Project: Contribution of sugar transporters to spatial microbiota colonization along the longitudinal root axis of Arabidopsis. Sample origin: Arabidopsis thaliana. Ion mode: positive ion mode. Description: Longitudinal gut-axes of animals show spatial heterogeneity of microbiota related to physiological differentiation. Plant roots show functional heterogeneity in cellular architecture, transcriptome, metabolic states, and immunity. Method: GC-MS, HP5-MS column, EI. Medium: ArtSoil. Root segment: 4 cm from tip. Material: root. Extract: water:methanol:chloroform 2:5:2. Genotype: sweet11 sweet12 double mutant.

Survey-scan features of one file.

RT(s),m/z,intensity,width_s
716,231.0,1.7e3,2
717,218.0,2.5e3,3
717,299.0,1.3e3,3
717,373.0,1.3e3,2
718,155.0,2.2e3,3
719,217.1,4.5e3,2
719,363.1,1.3e3,2
719,243.0,1.3e3,7
719,227.0,2.6e3,3
719,383.1,1.3e3,2
720,211.0,8.4e3,4
720,283.0,3.5e3,4
720,281.0,2.5e3,2
720,253.0,1.3e3,5
720,113.0,1.5e3,5
720,129.0,2.5e3,8
722,157.0,3.2e3,2
722,156.0,8.6e3,2
722,327.1,2.9e3,2
722,179.0,1.6e3,2
723,254.0,1.9e3,1
724,244.0,1.5e3,3
724,295.1,1.4e3,2
724,310.1,1.3e3,2
725,217.1,6.0e3,2
728,216.1,2.2e3,2
728,159.0,2.0e3,2
728,188.0,1.8e3,2
728,144.0,1.4e3,2
728,142.1,8.7e3,2
728,70.1,3.2e3,2
728,143.0,2.1e3,2
728,102.0,2.1e3,2
730,159.0,1.3e3,2
731,84.0,8.8e3,2
731,129.0,8.6e3,2
731,133.0,5.4e3,2
731,204.1,4.7e3,2
731,132.0,2.6e3,2
731,174.0,2.2e3,2
731,140.0,2.2e3,2
731,113.0,1.9e3,1
731,320.1,1.8e3,2
731,114.0,1.7e3,2
731,202.0,1.6e3,1
731,348.2,1.0e4,2
731,218.1,6.6e3,2
731,100.0,5.6e3,2
731,363.2,4.3e3,2
731,258.0,4.1e3,2
731,115.0,2.3e3,6
731,274.1,2.1e3,2
731,219.0,1.9e3,2
731,364.1,1.8e3,1
731,205.0,1.5e3,2
731,220.0,1.4e3,1
731,203.0,1.4e3,2
731,214.0,1.3e3,2
731,258.1,4.2e3,1
731,221.0,2.1e3,2
731,85.0,1.5e3,2
731,154.0,1.4e3,2
731,101.0,1.9e3,3
731,217.1,4.5e3,2
732,201.0,1.4e3,2
732,188.0,1.3e3,4
734,223.0,3.1e3,2
734,193.0,2.7e3,2
734,262.1,6.2e3,2
734,267.0,4.5e3,2
734,282.0,1.5e3,2
736,119.0,1.6e3,2
736,185.1,1.0e4,2
736,109.0,2.6e3,2
736,87.0,1.9e3,3
737,83.1,7.4e3,2
737,108.0,5.7e3,2
737,82.0,5.4e3,2
737,81.1,4.2e3,2
737,170.0,3.5e3,2
737,67.0,3.4e3,2
737,122.1,2.9e3,2
737,93.0,2.8e3,2
737,91.0,2.2e3,3
737,68.1,1.8e3,2
737,84.0,1.5e3,2
737,266.1,1.5e3,2
737,110.1,9.2e3,2
737,134.0,6.5e3,10
737,97.1,5.4e3,2
737,80.0,4.4e3,3
737,136.1,4.3e3,2
737,94.0,4.2e3,2
737,100.0,3.3e3,2
737,95.1,3.2e3,2
737,62.0,2.7e3,2
737,146.0,1.8e3,4
737,145.0,1.8e3,2
737,121.0,1.5e3,2
737,63.0,1.6e3,3
